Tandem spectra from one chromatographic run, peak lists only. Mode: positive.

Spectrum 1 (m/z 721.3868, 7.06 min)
m/z	RelativeIntensity
133.0840	8
177.1092	5
221.1321	4
243.1165	5
283.2643	7
287.1434	7
309.2829	4
311.2908	21
312.2979	11
365.1338	5
437.2252	5
455.8058	4
601.4302	27
602.4277	16
603.4329	5
608.3821	5
617.4379	4
620.4427	8
641.4891	7
712.4222	5
713.0771	4
713.4720	5
715.4461	6
715.7911	5
717.4265	5
717.4745	5
719.4410	4
721.3782	100

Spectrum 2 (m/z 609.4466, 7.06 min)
m/z	RelativeIntensity
127.0421	9
133.0856	13
177.1159	14
206.0063	9
219.1269	11
265.1650	10
283.2599	38
297.2868	12
311.2887	27
321.1354	9
327.2028	13
395.3614	24
396.3669	19
410.2422	10
512.3679	10
526.4326	10
527.4373	11
531.3846	40
558.3970	9
584.0063	10
598.8867	9
600.9188	12
601.4345	16
602.3490	11
603.9105	11
606.3633	17
607.7527	9
609.4376	100

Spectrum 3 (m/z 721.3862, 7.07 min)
m/z	RelativeIntensity
134.0884	4
151.0359	4
177.1135	11
221.1315	5
243.1207	5
283.2630	9
309.2759	5
311.2933	20
312.2971	9
375.1941	4
377.2649	5
459.2894	4
569.3072	4
601.4252	35
602.4311	14
617.4175	6
619.4394	5
620.4404	8
621.4470	4
632.3853	4
641.4819	4
642.4944	5
711.4469	9
713.4619	4
715.1164	5
718.9714	5
719.4390	5
721.3766	100

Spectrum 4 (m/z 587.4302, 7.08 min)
m/z	RelativeIntensity
102.0646	37
121.0396	36
133.0844	67
144.0751	45
159.1001	38
177.1129	52
206.0804	36
239.1566	37
282.1841	37
283.2618	66
311.2952	85
312.3018	40
377.2101	37
421.2438	55
441.3115	42
465.2731	47
479.2498	38
509.4106	63
538.8719	100
545.6442	36
578.6995	37
582.0811	37
583.6938	37
584.4421	42
584.4775	42
584.7131	59
585.3849	53
585.8892	40

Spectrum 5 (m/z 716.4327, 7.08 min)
m/z	RelativeIntensity
117.0914	14
133.0847	20
173.1558	15
178.1189	9
221.1388	13
223.1625	10
233.0705	10
233.1788	8
241.1315	9
265.1643	9
283.2604	25
284.2658	21
309.2755	9
311.2930	56
347.2850	10
371.2279	11
393.2138	9
601.4257	28
619.4363	100
620.4442	55
621.4499	18
641.4567	10
707.3863	9
708.1234	9
708.9635	11
711.4568	10
713.4498	20
714.5087	9

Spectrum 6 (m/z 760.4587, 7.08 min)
m/z	RelativeIntensity
133.0849	6
177.1083	5
240.1630	5
283.2625	15
284.2635	9
309.1814	4
311.2941	25
312.2928	6
316.1738	5
351.9168	5
415.2425	5
608.3841	8
645.4520	9
659.5062	9
660.5103	6
663.4656	100
664.4672	31
665.4629	5
716.2073	4
752.0009	4
752.4850	5
752.9940	5
753.4876	6
754.5105	7
757.0896	4
758.1455	5
758.5728	5
758.7535	5

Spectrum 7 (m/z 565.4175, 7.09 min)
m/z	RelativeIntensity
102.0678	4
124.0849	6
133.0851	9
139.0791	4
161.1126	3
283.2602	4
311.2946	6
377.2148	4
440.3025	3
463.7904	4
514.3784	4
515.3773	5
517.3603	5
519.8275	5
547.3871	4
556.8939	12
557.3984	10
557.8867	5
557.9240	6
558.4203	4
559.3799	6
559.8707	5
561.0016	4
561.3307	4
563.2175	4
563.3948	6
563.6668	4
565.4095	100

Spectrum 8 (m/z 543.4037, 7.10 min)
m/z	RelativeIntensity
102.0678	6
124.0791	6
133.0847	20
143.1078	6
146.0928	7
177.1108	14
186.1246	6
221.1370	11
251.1539	6
265.1660	9
270.8384	6
283.2645	13
284.2719	9
285.2767	12
311.2902	16
316.2798	6
324.7043	7
492.3779	15
494.8405	8
495.8399	8
534.8862	47
535.3815	37
535.8713	8
536.3801	10
537.3167	8
537.3636	15
537.8724	9
543.3976	100

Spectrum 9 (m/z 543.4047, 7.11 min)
m/z	RelativeIntensity
102.0672	10
133.0842	10
142.0917	6
175.1357	8
205.0200	6
267.2642	6
283.2630	14
311.2882	6
329.2989	9
375.2047	10
492.8743	8
494.8412	8
495.3455	7
509.3861	6
525.3785	7
526.3489	6
529.2910	6
533.6177	6
534.8806	46
535.3825	20
535.8865	18
537.3585	12
537.8599	10
538.0219	10
539.6936	6
541.3490	8
541.4080	7
543.3976	100

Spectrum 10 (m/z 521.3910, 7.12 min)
m/z	RelativeIntensity
102.0690	7
111.0717	3
117.0901	4
133.0850	12
177.1132	6
221.1347	6
283.2567	6
306.2482	3
327.7602	4
333.1851	4
374.2671	4
398.2502	4
414.7516	4
415.8222	3
437.4992	4
470.3394	10
470.8387	4
472.8321	6
473.3271	6
475.2934	4
475.8043	3
512.8675	59
513.3710	21
513.8830	9
514.3722	11
515.3458	10
515.8549	10
521.3844	100

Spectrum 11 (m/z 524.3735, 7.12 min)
m/z	RelativeIntensity
90.0585	11
109.0984	18
133.0851	32
143.1387	11
157.0877	11
177.1057	16
199.1219	11
274.1728	12
276.1681	18
283.2613	22
285.2790	17
307.2720	15
327.7674	13
361.2194	12
372.2835	17
414.7610	30
417.2268	11
428.2708	12
464.2528	11
512.8708	74
513.3713	76
513.8708	26
515.0803	12
515.3481	68
515.8481	21
521.3822	100
521.8847	99
522.3887	57

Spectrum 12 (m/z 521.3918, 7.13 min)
m/z	RelativeIntensity
102.0647	10
117.0871	18
177.1149	19
197.2215	13
283.2604	17
285.2750	15
289.1642	15
298.1712	12
308.1858	11
333.1889	17
377.2116	13
406.2535	12
414.7585	20
415.2545	18
417.2380	12
425.2070	11
459.1705	12
461.8485	11
495.3855	15
512.8705	100
513.0968	12
513.3710	72
513.8716	44
514.8297	11
515.3513	32
515.8452	28
517.6690	11
519.3400	16

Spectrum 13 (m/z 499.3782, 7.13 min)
m/z	RelativeIntensity
93.0680	4
112.1155	4
125.0621	4
125.1310	4
133.0851	14
177.1120	13
195.0609	4
243.1482	4
244.1695	5
265.1701	4
286.2093	4
329.3025	7
330.3026	4
356.1288	4
375.2455	4
377.2075	5
384.7364	8
392.7486	11
395.2268	11
456.3320	4
482.8446	7
490.7427	4
490.8559	100
491.3591	32
491.8545	5
492.6781	5
493.3324	27
493.8394	16

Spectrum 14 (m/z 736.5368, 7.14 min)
m/z	RelativeIntensity
177.1119	8
221.1421	12
283.2605	27
311.2934	100
312.2956	27
313.3035	10
325.2726	8
327.2852	10
481.2685	13
520.3322	8
563.3956	8
569.3102	9
696.4374	8
722.4704	9
728.4619	10
728.7653	9
730.1254	12
730.9352	8
730.9885	19
731.4492	13
731.4955	19
731.7806	8
732.5759	8
733.4671	14
733.5728	14
733.8242	8
734.4762	11
734.5807	9

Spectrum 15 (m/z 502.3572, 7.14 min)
m/z	RelativeIntensity
133.0850	18
177.1059	7
242.2502	9
265.1664	11
287.1742	7
289.1606	16
297.2073	7
333.1840	10
349.7679	10
384.2572	7
392.7524	16
422.2031	8
439.2029	7
479.3018	7
482.3462	8
482.8457	9
490.8577	59
491.3616	47
491.8636	37
492.3505	8
492.5193	7
493.3339	73
493.8384	43
494.3338	15
499.3686	49
499.8684	46
500.3705	27
502.3508	100

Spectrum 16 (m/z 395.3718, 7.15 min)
m/z	RelativeIntensity
95.0849	23
97.0983	23
105.0691	26
107.0867	35
117.0696	27
133.0999	40
135.1156	39
139.1464	23
144.0894	24
145.1000	89
147.1162	60
149.1334	20
157.0990	22
159.1148	100
163.1450	24
171.1147	20
173.1343	34
213.1623	24
227.1731	23
233.2273	20
241.1946	34
247.2399	26
255.2089	73
256.2114	20
275.2726	31
287.2735	39
289.2936	20
315.2964	25

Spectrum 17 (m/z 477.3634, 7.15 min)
m/z	RelativeIntensity
133.0843	12
177.1108	11
254.1391	6
263.8171	6
265.1627	5
285.2414	6
285.2772	6
286.2039	5
287.2024	6
333.1944	6
362.2285	9
362.7211	6
371.2296	5
371.7902	6
372.2835	6
373.2112	12
373.7063	8
377.2022	7
457.1719	8
460.3415	5
468.8451	100
469.3455	40
469.8461	29
470.3506	13
471.3226	24
471.8278	19
475.3004	5
477.3577	77

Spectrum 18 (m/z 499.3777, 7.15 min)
m/z	RelativeIntensity
101.0559	8
102.0678	8
133.0817	13
144.0774	7
146.0890	8
232.1281	8
243.1454	8
271.2017	8
285.2830	10
295.6840	7
311.1421	8
311.3034	8
350.2775	8
384.2307	8
395.2293	9
439.2023	12
484.3577	11
486.4623	8
488.0203	9
489.7127	7
490.8573	78
491.0247	7
491.3563	39
491.8611	29
493.8351	21
494.3408	13
497.3579	23
499.3705	100

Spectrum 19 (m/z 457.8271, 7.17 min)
m/z	RelativeIntensity
102.0709	21
109.1005	12
133.0837	12
166.0907	21
188.1018	16
231.1689	12
254.1403	13
277.0974	12
285.2822	14
305.7476	13
329.3086	18
340.2016	20
351.1979	38
351.6992	23
362.2187	15
378.2245	13
427.3046	12
437.2385	17
446.8295	66
447.3322	55
447.8373	20
449.3084	100
449.8096	85
450.3170	18
455.3481	49
455.8470	24
456.3226	16
457.8206	85

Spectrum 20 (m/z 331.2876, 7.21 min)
m/z	RelativeIntensity
95.0842	17
96.0870	5
97.1003	5
105.0382	5
109.1002	23
111.1189	5
121.0834	7
123.1187	5
124.0127	6
124.1234	7
125.1289	6
137.1303	9
138.1311	6
149.0587	22
161.1303	5
169.1895	5
201.0202	7
201.1160	5
213.1322	5
217.0335	8
239.2342	56
240.2385	9
257.2440	25
295.2502	5
313.2710	100
314.2738	13
315.2737	9
317.2034	5

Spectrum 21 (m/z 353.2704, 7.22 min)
m/z	RelativeIntensity
129.9742	53
131.0007	45
139.0041	39
143.0009	39
148.9966	43
172.9562	47
181.0148	45
190.1031	43
199.0277	71
201.0174	100
209.0076	45
213.0452	41
217.0348	49
219.0307	78
231.1569	51
232.1433	41
235.0513	39
245.1025	45
254.0948	37
289.2852	39
295.2843	43
305.2611	39
331.2940	31
350.2516	41
350.7578	43

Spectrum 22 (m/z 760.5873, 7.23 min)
m/z	RelativeIntensity
117.0896	2
133.0839	4
177.1109	6
221.1346	3
265.1659	2
283.1694	2
283.2604	4
285.2730	3
309.1897	2
311.2930	12
312.2974	5
329.3012	2
397.2478	2
481.2681	2
547.3311	2
565.3666	2
743.5494	11
744.4872	2
744.5540	6
745.5571	3
753.0059	4
753.5029	4
754.0088	2
754.5074	2
755.4815	3
755.9727	3
758.5980	3
760.5777	100

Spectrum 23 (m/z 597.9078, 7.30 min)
m/z	RelativeIntensity
133.0855	7
155.0678	2
177.1118	3
221.1366	3
261.1268	2
283.2621	100
284.2653	15
311.2926	19
312.2960	6
393.2055	2
459.2819	2
590.3799	2
594.8586	2
595.3619	2
596.0620	4
597.8990	29

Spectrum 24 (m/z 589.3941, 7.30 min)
m/z	RelativeIntensity
133.0847	3
283.2625	100
284.2654	18
285.2695	3
311.2931	6
312.2962	3
525.2850	2
578.3650	6
578.8652	5
585.9074	2
586.3468	3
586.4753	4
586.8773	47
587.3784	34
587.8817	12

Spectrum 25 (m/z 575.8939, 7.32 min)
m/z	RelativeIntensity
133.0847	5
177.1119	2
283.2619	100
284.2650	23
311.2932	8
312.2915	3
567.3737	2
568.3614	3
568.7067	2
573.3533	3
573.3997	2
575.8874	29

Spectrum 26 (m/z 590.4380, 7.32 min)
m/z	RelativeIntensity
124.0797	4
133.0844	11
177.1091	16
199.1255	4
219.1200	3
221.1373	5
245.1382	4
261.1322	3
267.2699	4
274.1324	3
283.2621	100
284.2632	34
285.2633	3
305.1574	4
311.2909	31
312.2944	11
353.2130	4
362.1811	3
415.7728	3
437.2335	5
578.3650	7
578.8610	8
579.3635	5
587.3821	11
587.4912	3
587.8754	6
588.3788	5
590.4296	87

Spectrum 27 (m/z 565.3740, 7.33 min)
m/z	RelativeIntensity
111.0418	2
133.0856	5
177.1120	2
283.2621	100
284.2650	23
285.2690	3
311.2919	3
435.2235	2
553.8743	14
554.3727	11
554.8755	6
556.3502	11
556.8530	6
557.3531	3
562.3870	40
562.8891	28
563.3890	15

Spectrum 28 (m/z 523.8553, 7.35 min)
m/z	RelativeIntensity
111.0434	2
133.0850	4
177.1101	2
283.2624	100
284.2651	19
285.2697	2
311.2957	2
512.3242	9
512.8270	8
513.3270	3
520.8357	15
521.3400	18
521.8369	5
522.3412	2

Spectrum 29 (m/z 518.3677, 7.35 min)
m/z	RelativeIntensity
111.0424	2
283.2615	100
284.2663	19
285.2702	3
509.8474	28
510.3502	20
510.8556	5
512.3215	17
512.8249	11
513.3221	4
518.3605	35

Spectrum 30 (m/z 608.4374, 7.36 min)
m/z	RelativeIntensity
124.0768	3
133.0847	17
177.1089	11
189.0545	4
221.1382	4
267.2668	5
283.2616	100
284.2654	15
285.2640	8
311.2922	34
312.2946	14
348.1671	5
384.9447	3
419.2283	5
427.7647	3
525.2915	7
599.9098	15
600.3684	5
600.4138	6
600.9307	4
604.6894	5
605.0515	8
605.3949	7
605.7276	12
606.4128	6
606.6986	5
606.9152	9
608.4288	63

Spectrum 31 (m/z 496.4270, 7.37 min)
m/z	RelativeIntensity
117.0900	3
133.0857	16
177.1118	11
197.2229	2
221.1376	6
239.1475	3
239.2349	5
265.1634	3
283.1740	18
283.2627	60
284.1755	3
284.2652	13
285.2772	9
286.2807	3
329.3043	6
391.3434	3
413.3211	4
414.3231	4
479.3935	100
480.3962	26
481.3955	5
488.3340	2
490.3085	2
496.4198	19

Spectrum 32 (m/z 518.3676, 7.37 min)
m/z	RelativeIntensity
133.0841	4
283.2617	100
284.2658	17
285.2683	3
509.8455	28
510.3481	14
510.8478	6
512.3251	20
512.8248	13
513.3270	3

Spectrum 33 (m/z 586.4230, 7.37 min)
m/z	RelativeIntensity
95.0845	5
131.0648	4
133.0858	11
177.1111	3
221.1374	5
283.1729	4
283.2612	100
284.2642	25
311.2929	58
312.2963	8
313.2957	8
377.2211	5
459.2833	3
525.2794	4
577.8996	16
578.4018	12
578.8985	6
580.3766	5
581.3810	7
581.7250	4
583.0339	7
583.3668	10
583.9108	3
584.3995	6
584.4734	5
584.7039	7
584.9005	3
586.4156	89

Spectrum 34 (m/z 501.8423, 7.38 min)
m/z	RelativeIntensity
99.0427	3
133.0843	4
177.1093	3
197.1097	2
219.1196	3
239.2372	2
283.2622	100
284.2643	25
285.1594	3
285.2676	4
415.3328	2
490.3097	15
490.8133	10
491.3177	3
498.8230	15
499.3260	17
499.8300	5
500.3264	4

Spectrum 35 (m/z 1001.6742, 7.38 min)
m/z	RelativeIntensity
111.0438	5
133.0858	9
177.1124	4
221.1344	4
283.2614	100
284.2657	33
285.2651	5
311.2940	7
327.1978	5
393.2131	6
395.2086	4
415.3307	4
419.2196	4
459.3519	3
481.2594	4
509.2441	3
569.3137	3
670.4480	3
766.8022	3
819.0225	4
831.5076	3
832.4882	4
935.5942	5
997.5919	8
998.6008	6
999.5583	4
999.6278	6
1001.6598	35

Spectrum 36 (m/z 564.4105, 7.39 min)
m/z	RelativeIntensity
123.1179	2
133.0861	6
155.0994	3
177.1113	4
283.2619	100
284.2652	27
291.2191	3
311.2934	7
312.2989	5
377.2149	3
555.8867	13
556.3881	13
556.8899	7
558.3651	7
558.8668	4
561.3986	3
561.6884	2
562.3874	4
562.6866	2
564.4025	70

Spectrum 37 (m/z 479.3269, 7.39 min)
m/z	RelativeIntensity
99.0448	2
133.0839	4
177.1094	3
219.1215	2
241.1353	4
283.2618	100
284.2645	22
285.2705	4
437.2379	2
468.2966	5
468.7984	5
469.2987	2
476.2803	4
476.8083	8
477.3133	3
477.8114	4

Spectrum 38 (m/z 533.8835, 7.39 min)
m/z	RelativeIntensity
133.0845	5
177.1101	2
283.2621	100
284.2656	22
285.2674	3

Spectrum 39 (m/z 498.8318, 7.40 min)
m/z	RelativeIntensity
107.0831	4
129.0555	3
133.0817	4
177.1090	5
179.0674	3
225.0971	3
241.1344	3
283.2617	100
284.2636	23
285.1629	3
285.2662	3
311.2910	4
318.6673	3
415.3491	3
437.2788	3
479.3940	9
487.8313	19
488.3374	6
488.8400	7
489.8480	4
490.3125	23
490.8126	26
491.3137	6
492.3343	4
496.3478	11
496.4237	18
496.8517	23
498.8257	51

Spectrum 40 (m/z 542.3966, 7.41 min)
m/z	RelativeIntensity
133.0837	2
177.1105	4
221.1404	2
283.2627	100
284.2644	15
285.2648	3
311.2929	13
312.2954	3
533.8756	19
534.3760	15
534.8828	6
536.3571	6
536.8550	4
542.3892	61

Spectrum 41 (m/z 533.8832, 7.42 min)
m/z	RelativeIntensity
99.0475	4
102.0618	5
119.0856	7
133.0842	9
221.1400	5
267.2654	5
283.2628	100
284.2642	18
285.2662	5
298.1646	6
311.2953	7
315.1849	5
435.3654	14
452.3945	18
453.3979	7
457.3490	12
500.3175	9
500.8097	8
512.3622	6
515.2051	5
522.3297	11
522.8270	5
523.3372	9
530.8327	16
531.3353	19
531.8474	10
532.0900	5
532.3132	9

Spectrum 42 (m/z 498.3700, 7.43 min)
m/z	RelativeIntensity
133.0850	3
283.2622	100
284.2653	16
489.8498	26
490.3522	15
490.8539	4
492.3277	16
492.8275	10
493.3356	2

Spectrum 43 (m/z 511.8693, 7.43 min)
m/z	RelativeIntensity
133.0860	6
177.1136	5
221.1352	4
224.2628	2
251.0458	2
258.1772	2
283.2622	100
284.2649	24
285.2670	3
311.2932	4
312.3035	4
317.2389	2
353.2197	2
392.7506	2
415.3354	2
435.3674	13
436.3654	2
468.3661	2
500.3114	4
500.8152	3
501.3277	4
508.8281	3
509.3023	4
509.7957	6
510.2955	5

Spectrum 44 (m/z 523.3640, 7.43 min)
m/z	RelativeIntensity
109.1011	3
133.0857	7
136.1174	2
177.1107	5
210.1100	3
221.1341	2
239.2386	3
265.1584	2
283.1750	2
283.2624	100
284.2649	25
285.2647	6
298.1611	3
311.2894	8
377.2126	2
415.2431	2
511.8620	18
512.3632	13
512.8674	8
514.3398	9
514.8412	13
515.3356	6
520.3757	27
520.8754	32
521.3768	8
523.3564	22

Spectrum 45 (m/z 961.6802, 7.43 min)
m/z	RelativeIntensity
133.0849	9
177.1115	6
221.1366	3
265.1614	3
283.2624	100
284.2659	24
285.2682	4
309.1881	5
311.2908	4
327.2814	2
353.2182	2
397.2394	3
415.3418	5
529.3221	2
957.5917	2
961.6680	29

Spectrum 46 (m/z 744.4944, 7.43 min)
m/z	RelativeIntensity
111.0424	3
124.0796	6
133.0840	13
166.0891	3
173.1522	3
177.1112	4
261.1340	3
269.7159	3
311.2942	100
312.2977	18
313.2981	3
328.2141	3
375.2005	3
481.2598	3
733.4640	5
733.9708	4
734.4674	3
740.5007	2
741.0063	3
741.4504	13
741.6924	5
741.9766	25
742.0872	5
742.2889	6
742.4752	28
742.6834	5
742.8793	7
742.9794	13

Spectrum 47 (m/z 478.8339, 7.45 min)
m/z	RelativeIntensity
133.0850	4
283.2622	100
284.2646	22
285.2691	4
467.8355	10
468.3376	5
468.8376	3
470.3145	20
470.8160	9
471.3170	5
476.3494	7
476.8519	4

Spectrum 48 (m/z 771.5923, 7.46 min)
m/z	RelativeIntensity
115.1110	30
116.1136	2
117.0899	11
173.1526	100
174.1561	11
175.1314	11
231.1944	37
232.1978	7
233.1734	7
289.2370	15
290.2398	2
291.2157	3
311.2936	16
312.2953	3
347.2759	4
349.2591	2
771.5828	6

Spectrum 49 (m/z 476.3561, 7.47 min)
m/z	RelativeIntensity
115.0757	3
134.0883	3
137.1304	3
139.0532	3
149.0984	3
155.0744	3
174.0638	3
177.1107	3
188.1071	3
195.1163	3
210.1169	6
239.2355	9
276.1581	3
283.2621	100
284.2657	19
298.1711	3
299.2707	3
415.3313	3
439.3599	4
467.8351	18
468.3409	14
468.8410	5
469.3514	3
470.3123	30
470.8173	16
471.3096	4
476.3496	26

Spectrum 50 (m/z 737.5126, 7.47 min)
m/z	RelativeIntensity
133.0851	4
155.0690	2
175.1342	2
177.1095	5
233.1727	2
283.2616	100
284.2647	22
285.2668	3
311.2917	29
312.2979	8
313.3033	4
349.1858	3
393.2088	2
484.3640	2
543.3881	3
722.4680	3
730.9868	13
731.4870	10
731.9778	4
732.4725	3
733.4596	6
733.9674	5
734.4667	2
737.5027	20

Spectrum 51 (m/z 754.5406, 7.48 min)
m/z	RelativeIntensity
111.0460	4
115.1085	5
133.0868	6
155.0673	4
173.1508	8
214.1520	5
217.1050	3
239.1415	4
283.2618	100
284.2647	27
309.1848	4
311.2938	66
312.2969	18
331.1734	7
375.1904	4
393.2104	4
405.3211	4
463.2552	4
737.5030	37
738.5123	9
739.5089	5
743.5559	4
744.4918	6
745.4879	3
751.5645	7
752.0695	6
752.5693	5
754.5314	72

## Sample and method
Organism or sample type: Homo sapiens
Acquired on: maXis
Preparation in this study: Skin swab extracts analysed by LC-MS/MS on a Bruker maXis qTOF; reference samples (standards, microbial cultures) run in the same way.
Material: skin swab
Title: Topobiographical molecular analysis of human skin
